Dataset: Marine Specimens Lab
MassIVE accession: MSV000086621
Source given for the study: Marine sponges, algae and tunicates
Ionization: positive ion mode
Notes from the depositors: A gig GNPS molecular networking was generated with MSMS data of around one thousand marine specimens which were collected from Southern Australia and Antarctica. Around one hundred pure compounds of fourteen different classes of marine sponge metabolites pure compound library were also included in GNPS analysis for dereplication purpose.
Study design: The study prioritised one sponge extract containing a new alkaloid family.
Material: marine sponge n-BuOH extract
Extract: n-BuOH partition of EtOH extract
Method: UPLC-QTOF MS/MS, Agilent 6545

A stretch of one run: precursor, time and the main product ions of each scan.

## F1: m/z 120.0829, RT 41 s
118.031,5
106.031,8
103.022,8
94.011,6
93.025,12
91.022,16
78.011,10
78.001,11
77.009,91
67.002,12
65.009,24
60.957,10
56.905,6
55.027,9
53.011,8
52.001,10
50.997,100
49.987,11

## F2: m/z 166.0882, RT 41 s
136.004,7
121.061,4
120.058,9
120.047,11
104.028,19
103.021,57
92.029,7
91.022,42
79.025,15
78.012,30
77.009,100
74.991,4
72.908,6
66.018,12
65.010,11
60.958,6
58.038,33
56.914,4

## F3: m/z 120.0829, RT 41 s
117.021,7
102.019,5
101.005,3
91.023,14
78.010,4
77.009,100
75.926,4
74.993,3
72.909,3
67.016,4
66.999,12
66.016,3
65.010,33
60.983,9
58.925,3
55.910,3
52.001,12
50.997,85

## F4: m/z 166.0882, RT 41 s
120.047,21
116.873,8
104.025,7
103.022,96
91.023,24
90.870,11
80.018,11
79.026,18
78.013,6
77.008,100
72.906,7
72.011,6
70.037,9
61.992,8
60.958,14
58.981,8
58.037,26
55.907,7

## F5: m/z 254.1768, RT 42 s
226.210,100
222.211,20
197.206,20
196.198,53
150.149,19
121.021,21
119.146,17
114.149,23
112.131,23
108.145,46
98.116,37
95.125,19
93.126,20
91.109,42
87.121,22
85.067,22
72.096,49
68.100,29

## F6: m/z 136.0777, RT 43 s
117.043,11
107.036,43
94.053,6
94.026,15
91.041,81
90.026,6
82.049,5
78.028,15
77.027,38
75.941,6
75.010,9
70.016,7
65.027,100
63.011,15
60.974,39
55.007,7
53.026,16
51.012,22

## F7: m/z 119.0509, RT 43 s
94.026,10
92.042,9
91.040,31
78.031,8
77.027,27
75.011,8
74.907,8
72.924,14
67.016,7
66.033,13
65.027,65
63.011,26
60.998,6
56.925,4
55.922,7
53.027,5
52.015,11
51.012,100

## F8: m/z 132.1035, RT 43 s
116.035,8
94.026,4
91.040,13
89.025,8
79.007,6
77.027,15
72.925,11
70.926,4
65.027,24
62.007,6
59.057,5
58.053,100
57.932,4
56.930,10
55.922,27
55.006,5
53.928,7
51.013,8

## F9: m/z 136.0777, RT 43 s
118.044,6
107.037,16
94.047,7
94.030,14
93.040,15
93.013,7
92.044,9
91.040,94
81.020,16
79.041,21
77.026,60
65.027,100
64.015,8
63.011,27
60.976,39
55.006,8
53.029,11
51.010,14

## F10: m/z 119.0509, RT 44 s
94.026,11
92.046,8
91.041,27
78.030,8
77.026,65
76.020,10
74.912,9
72.994,8
72.929,6
67.017,21
66.030,29
65.027,100
63.011,13
58.981,6
55.922,15
53.027,13
51.012,83
50.005,13

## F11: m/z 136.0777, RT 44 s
107.011,14
93.020,9
92.024,9
92.015,12
91.018,53
87.922,11
78.004,12
77.005,64
74.990,9
66.011,9
65.007,49
62.992,23
60.955,100
58.923,12
56.911,8
55.995,10
54.004,17
50.993,14

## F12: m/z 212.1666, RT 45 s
184.094,33
107.012,33
96.047,31
95.050,28
93.034,48
91.018,56
83.014,34
82.031,60
77.005,77
74.020,26
72.049,42
71.040,35
70.033,91
67.023,100
65.008,26
58.036,64
56.028,28
55.025,55

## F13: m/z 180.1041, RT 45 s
134.063,5
122.053,20
121.051,100
120.042,63
118.025,6
107.033,11
106.028,88
103.905,3
93.021,4
92.013,4
91.017,6
87.949,2
80.026,4
79.020,23
77.005,16
67.012,4
66.006,4
52.000,4

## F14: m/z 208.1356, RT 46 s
181.065,2
180.061,5
122.052,4
121.051,100
120.043,24
107.037,5
106.028,11
94.027,3
79.020,2
77.005,5
60.957,3

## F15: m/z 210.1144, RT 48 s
150.051,9
132.042,7
122.059,7
121.051,100
120.043,27
107.034,10
106.028,48
93.034,4
92.013,11
79.020,10
78.006,5
77.003,8
70.032,12
67.022,7
57.026,4
56.934,5
55.023,5
50.993,6

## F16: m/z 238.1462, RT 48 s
210.107,3
182.000,4
178.047,3
163.994,2
150.052,10
122.056,17
121.052,100
120.043,16
107.034,5
106.028,24
93.023,4
92.025,3
81.023,3
79.021,3
77.005,3
76.995,3
69.035,4
61.092,2

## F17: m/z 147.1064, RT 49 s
131.034,18
130.026,24
127.014,7
117.029,9
116.013,8
106.029,6
104.024,5
103.018,29
92.020,10
91.018,100
90.009,7
79.020,5
78.013,47
77.005,86
65.006,40
62.992,4
56.019,5
55.904,12

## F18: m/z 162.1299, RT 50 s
146.061,16
145.045,11
144.042,29
132.045,8
131.035,6
130.028,22
116.021,7
115.016,7
105.033,25
104.026,29
104.011,7
103.016,31
92.022,21
91.020,100
78.015,51
77.005,25
70.036,7
65.007,8

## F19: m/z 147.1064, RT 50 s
131.032,12
130.025,19
117.021,17
115.016,10
114.006,8
105.032,12
104.023,14
103.017,41
92.021,6
91.019,100
89.004,8
79.019,14
78.012,38
77.005,62
66.009,7
65.007,28
60.048,8
50.992,6

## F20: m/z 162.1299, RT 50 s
146.057,16
144.040,27
132.041,12
131.034,12
130.028,16
117.020,9
104.025,36
103.018,32
91.019,100
84.925,5
79.012,6
78.013,27
77.005,31
70.032,9
65.008,9
60.050,12
56.018,17
50.994,8

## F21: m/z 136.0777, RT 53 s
107.016,14
106.031,5
94.028,9
94.008,9
92.026,5
91.021,50
79.010,17
78.001,10
77.008,76
75.924,7
72.906,14
66.017,34
65.009,100
60.958,32
58.981,6
56.914,6
54.989,17
50.996,19

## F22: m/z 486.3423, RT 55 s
316.243,5
299.201,8
187.119,7
186.119,38
171.111,5
162.126,6
158.086,10
157.126,7
156.109,11
145.103,4
144.099,31
143.115,47
112.084,4
86.093,100
73.081,7
72.078,46
70.062,19
69.067,8

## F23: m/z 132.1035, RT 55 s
130.059,2
117.053,4
91.050,3
86.955,3
77.038,3
76.016,4
72.933,4
66.041,4
65.035,22
59.067,10
58.062,100
57.052,4
56.939,6
56.932,5
55.931,14
53.937,3
53.036,8

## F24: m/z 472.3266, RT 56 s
223.145,5
207.140,4
196.147,4
186.114,24
171.102,14
144.094,19
143.108,39
142.088,8
125.989,3
120.074,3
116.060,4
115.078,6
86.088,54
73.078,5
72.073,100
70.059,12
60.050,5
55.046,4

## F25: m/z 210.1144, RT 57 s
153.107,3
119.131,3
119.110,8
118.122,2
108.115,3
107.108,12
95.104,3
92.114,6
91.111,100
79.112,2
70.079,2
65.090,14

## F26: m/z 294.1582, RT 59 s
266.174,5
220.128,4
206.100,5
193.087,11
192.088,45
180.085,17
164.064,12
163.061,100
149.084,4
138.067,23
136.090,3
135.065,6
119.051,4
112.072,4
109.066,3
94.040,15
57.034,3
56.051,4

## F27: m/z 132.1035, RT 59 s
102.902,4
91.024,16
90.020,4
78.989,19
77.007,24
76.907,5
74.890,4
72.907,26
65.011,19
60.055,7
60.015,10
58.037,100
56.913,21
56.022,5
55.908,32
53.008,8
52.987,3
50.996,8

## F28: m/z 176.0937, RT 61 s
162.001,3
131.038,3
120.985,15
120.050,3
105.093,3
104.934,10
104.025,6
100.903,10
92.030,3
91.023,6
88.902,4
84.944,7
84.012,33
77.013,11
76.905,11
60.984,27
56.057,4
56.023,100

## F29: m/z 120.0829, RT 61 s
106.031,3
103.023,11
102.016,4
91.022,21
80.023,6
78.011,4
77.008,100
66.013,3
65.011,19
63.997,4
62.996,3
60.957,3
50.997,62
49.988,4

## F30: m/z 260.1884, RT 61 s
198.082,2
188.103,3
130.031,3
128.010,5
127.004,35
107.843,3
102.020,3
98.975,2
91.024,3
81.001,2
73.993,3
72.050,30
71.018,4
70.040,4
69.998,6
69.038,3
56.029,7
55.027,100

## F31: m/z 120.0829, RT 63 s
118.031,4
103.019,3
102.014,8
93.042,3
92.027,3
91.024,16
89.007,2
77.009,100
76.908,2
74.995,4
67.000,4
65.010,21
56.936,4
52.001,4
50.998,68

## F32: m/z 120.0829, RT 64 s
118.031,7
107.033,4
102.015,2
94.035,3
91.022,7
80.017,4
79.021,4
78.015,7
77.009,100
74.994,3
67.000,5
66.013,3
65.009,20
60.959,5
53.013,3
51.998,2
50.997,90
49.991,4

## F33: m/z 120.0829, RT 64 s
103.019,4
102.014,4
92.027,4
91.023,17
78.013,5
77.009,100
74.993,3
65.010,20
53.014,3
50.997,66
49.991,3

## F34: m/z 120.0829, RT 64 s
103.022,5
102.014,3
94.006,2
93.025,5
91.023,22
78.013,9
77.009,92
74.993,4
66.013,3
65.011,38
51.999,5
50.997,100

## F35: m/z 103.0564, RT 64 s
77.010,16
52.000,5
50.997,100
49.989,13

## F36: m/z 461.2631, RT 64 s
456.802,3
189.048,3
162.040,4
160.083,4
159.077,43
138.019,3
116.037,8
116.005,4
114.058,2
87.070,11
87.026,9
86.066,100
84.054,3
72.051,24
70.034,5
69.041,3
60.017,6
55.026,2

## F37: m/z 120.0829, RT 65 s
103.022,4
102.011,3
94.009,3
92.026,10
91.023,22
90.015,4
78.015,13
77.009,100
76.984,4
67.017,2
67.002,3
65.011,32
62.997,2
53.012,3
52.001,5
50.997,87
49.990,7

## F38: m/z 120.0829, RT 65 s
117.026,3
104.018,4
103.023,4
102.016,4
101.001,4
91.025,31
89.007,3
78.012,12
77.009,100
73.985,5
68.002,2
65.010,17
62.993,3
52.005,2
50.997,80
49.989,3

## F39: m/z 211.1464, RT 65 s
165.100,4
155.047,22
137.037,9
111.058,28
110.052,57
109.044,100
96.035,5
96.012,7
95.028,25
86.066,3
70.036,7
69.040,5
69.028,8
68.020,54
57.041,4
56.023,7
55.027,12
53.011,3

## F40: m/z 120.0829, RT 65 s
118.031,3
103.022,4
102.017,10
93.038,2
92.028,2
91.023,22
78.018,5
77.009,100
66.015,6
65.010,15
62.988,5
57.033,2
53.009,5
52.000,8
50.998,60

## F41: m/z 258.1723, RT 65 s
142.995,3
125.028,3
99.013,8
99.001,2
98.000,9
96.997,100
82.983,18
81.000,2
78.988,3
72.047,2
70.036,8
69.005,38
53.013,8

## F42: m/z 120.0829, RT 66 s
104.028,4
103.020,10
91.023,44
81.041,9
80.021,3
78.013,11
77.009,100
74.991,4
66.015,3
65.011,21
62.961,6
53.013,4
52.000,3
50.997,63
49.989,5

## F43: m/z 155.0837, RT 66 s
111.059,29
110.052,5
110.024,3
109.044,100
101.004,3
96.030,10
95.029,53
93.014,2
82.038,9
80.018,5
78.920,3
70.037,4
68.022,57
58.041,5
57.030,3
56.023,9
54.007,6
53.014,3

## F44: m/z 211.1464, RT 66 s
157.059,4
155.045,22
137.042,5
114.026,4
111.059,23
110.051,100
109.045,66
96.034,6
95.029,33
86.070,6
77.009,4
72.051,16
70.035,12
69.041,7
69.017,4
69.002,4
68.020,46
55.029,16

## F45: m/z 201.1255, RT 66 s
174.029,7
128.010,8
97.992,33
86.064,50
85.007,10
82.030,10
82.008,23
79.024,14
77.008,12
71.985,14
70.035,88
70.001,94
69.042,100
67.010,7
58.035,18
56.021,21
55.026,26
54.988,10

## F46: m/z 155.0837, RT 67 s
112.059,11
111.059,46
110.049,20
109.043,100
103.022,7
96.027,7
95.029,39
83.032,6
77.008,4
70.033,7
69.023,12
68.021,51
67.015,4
58.038,5
57.006,5
56.031,5
56.022,13
54.009,19

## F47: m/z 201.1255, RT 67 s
98.990,8
93.035,23
88.948,7
88.008,6
86.064,19
84.015,10
81.027,19
80.018,11
79.982,7
79.022,10
72.998,12
70.036,63
70.000,26
69.040,100
68.020,10
58.038,7
57.029,12
55.002,9

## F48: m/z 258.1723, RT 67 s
171.064,4
142.998,3
120.044,8
98.000,3
96.996,100
91.019,4
82.980,12
81.002,5
74.029,4
70.036,17
70.007,3
69.004,26
68.912,3
60.053,8
58.018,3
56.021,3
54.990,6
53.013,8

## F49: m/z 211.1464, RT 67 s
157.058,15
156.053,7
155.044,10
141.015,6
112.064,8
111.060,37
110.049,100
109.042,98
98.027,12
95.031,19
83.041,6
72.051,9
70.034,20
69.027,8
68.020,94
67.027,7
58.036,20
55.028,16

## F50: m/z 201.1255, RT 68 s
141.074,12
128.014,12
97.994,6
97.057,11
96.048,19
94.983,7
86.067,45
84.051,14
84.015,22
81.040,8
81.026,26
71.038,12
70.036,53
69.999,100
69.040,33
69.022,19
56.022,34
54.017,22

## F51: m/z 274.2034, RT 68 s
248.094,7
204.139,7
204.100,4
174.063,6
164.038,7
120.048,21
103.026,5
93.037,7
88.016,6
87.013,100
86.063,17
85.016,8
84.016,11
69.039,26
69.007,7
60.982,4
58.036,10
56.023,7

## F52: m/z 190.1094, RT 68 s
146.992,10
137.009,4
132.032,19
116.030,22
94.005,5
84.013,6
80.017,6
73.996,64
70.000,100
67.002,8
56.022,27

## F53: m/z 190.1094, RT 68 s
158.024,9
73.993,100
70.984,17
69.998,60
67.027,53
54.989,21
52.976,18

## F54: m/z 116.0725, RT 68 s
91.024,8
89.007,20
77.009,49
74.995,12
71.042,18
70.036,25
65.010,22
62.996,16
62.952,16
59.037,8
58.038,100
55.907,16
50.996,66

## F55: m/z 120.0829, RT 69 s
104.017,4
103.023,5
94.009,2
92.030,4
91.022,33
78.015,9
77.010,57
74.994,3
74.889,2
67.000,3
66.015,4
65.011,19
54.005,6
52.001,4
51.993,5
50.997,100

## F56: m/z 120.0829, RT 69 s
103.023,9
91.022,9
79.018,6
78.012,6
77.010,90
75.996,3
74.991,4
66.999,3
66.015,6
65.011,26
60.959,3
56.019,5
53.013,3
52.000,11
50.997,100

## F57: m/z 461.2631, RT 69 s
436.395,3
187.072,9
162.040,6
161.083,3
160.079,4
159.078,35
136.046,2
116.042,4
114.058,6
88.005,2
87.069,6
87.023,3
86.066,100
73.055,3
72.052,9
70.036,2
69.040,8
60.016,14

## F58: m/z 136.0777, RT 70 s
117.022,8
108.022,7
107.016,14
94.009,13
93.027,7
92.019,10
91.024,35
79.010,7
77.009,37
73.986,7
66.014,8
66.004,9
65.011,100
62.995,10
60.958,18
54.991,6
53.013,14
50.997,14

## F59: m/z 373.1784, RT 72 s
193.081,3
152.079,3
151.073,6
148.039,3
137.077,14
136.074,100
123.042,3
119.048,26
102.055,3
94.040,3
92.059,3
91.053,55
86.095,14
83.046,4
74.005,5
60.043,4
59.070,3
56.052,3

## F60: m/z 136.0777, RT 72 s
116.047,11
107.047,15
91.051,43
81.032,9
80.048,8
79.051,31
79.039,7
78.996,10
78.039,16
77.037,56
75.021,6
67.040,8
66.042,24
65.037,100
60.984,19
55.016,14
53.035,19
51.020,29

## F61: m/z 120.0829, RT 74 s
108.035,3
106.032,4
103.021,10
93.028,5
91.024,7
78.012,7
77.009,100
67.002,5
66.015,3
65.009,27
63.997,4
62.993,8
53.013,3
53.002,3
50.997,58

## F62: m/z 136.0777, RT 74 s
108.017,7
107.016,32
94.010,7
92.023,5
91.023,38
90.012,14
79.009,12
78.009,11
77.010,32
73.986,4
67.011,7
66.015,8
65.010,100
62.994,10
60.958,15
54.990,13
53.011,11
50.998,20

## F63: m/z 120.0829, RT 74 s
94.034,3
91.021,12
80.019,3
79.018,6
78.012,7
77.008,100
74.991,2
65.009,14
50.997,49

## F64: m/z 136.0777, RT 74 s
107.016,11
105.934,4
102.007,5
94.031,7
94.010,3
92.017,4
91.025,22
81.002,9
79.023,4
77.008,49
66.017,9
65.010,100
63.075,4
60.957,10
58.927,6
55.991,5
54.988,11
50.996,19

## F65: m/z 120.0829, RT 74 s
118.034,2
117.023,3
107.024,3
103.019,3
94.012,4
91.022,15
77.009,100
74.994,6
66.998,4
66.012,8
65.011,18
62.995,9
60.960,5
53.011,4
52.000,14
50.997,79

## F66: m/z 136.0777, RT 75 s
108.022,8
107.014,5
93.028,6
92.017,11
91.022,41
80.019,14
79.011,12
77.008,18
74.991,8
66.014,17
65.010,100
62.996,8
60.959,29
54.993,9
54.007,5
53.013,7
52.975,7
50.996,30

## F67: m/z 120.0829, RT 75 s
104.014,3
94.007,13
92.026,6
91.024,12
82.036,3
80.017,6
78.009,9
77.008,100
74.892,3
67.000,13
66.011,4
65.011,23
62.993,9
53.015,4
50.997,54

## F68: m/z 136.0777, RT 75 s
118.029,9
107.015,29
104.923,6
93.027,10
92.022,19
91.022,54
90.016,6
89.010,9
79.013,8
77.009,53
66.017,26
65.010,100
60.984,7
60.960,24
58.930,6
54.991,16
52.003,9
50.997,17

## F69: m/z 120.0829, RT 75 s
103.024,7
102.014,7
93.025,3
91.022,9
80.017,2
79.021,2
78.012,10
77.008,100
73.983,3
65.010,17
58.037,3
54.990,3
50.997,41

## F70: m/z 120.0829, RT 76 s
118.032,7
91.022,24
78.013,9
77.008,96
67.000,12
65.010,22
60.958,5
52.000,5
50.996,100

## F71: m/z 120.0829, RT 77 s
118.032,4
103.022,11
94.009,3
92.035,7
91.025,16
90.018,7
78.013,15
77.009,85
76.001,4
65.934,5
65.011,48
64.983,8
62.995,11
56.915,3
50.998,100
49.987,2

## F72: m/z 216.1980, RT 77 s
144.022,4
118.037,5
101.024,7
86.063,6
83.018,17
72.054,8
71.901,4
70.039,3
60.053,10
60.024,3
59.022,24
58.036,2
57.029,8
56.031,11
55.027,100

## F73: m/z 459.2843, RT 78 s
215.067,2
203.093,3
201.086,19
187.072,9
169.060,5
156.063,3
142.055,3
141.067,4
133.029,2
87.065,4
86.065,100
73.054,2
72.051,55
70.036,5
69.041,4
60.016,2
58.039,3
55.026,8

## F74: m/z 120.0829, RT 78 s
103.019,6
102.012,2
91.022,25
80.016,2
78.011,9
77.008,100
75.988,2
74.992,4
67.001,4
65.010,30
62.994,3
51.999,10
50.997,73
49.988,7
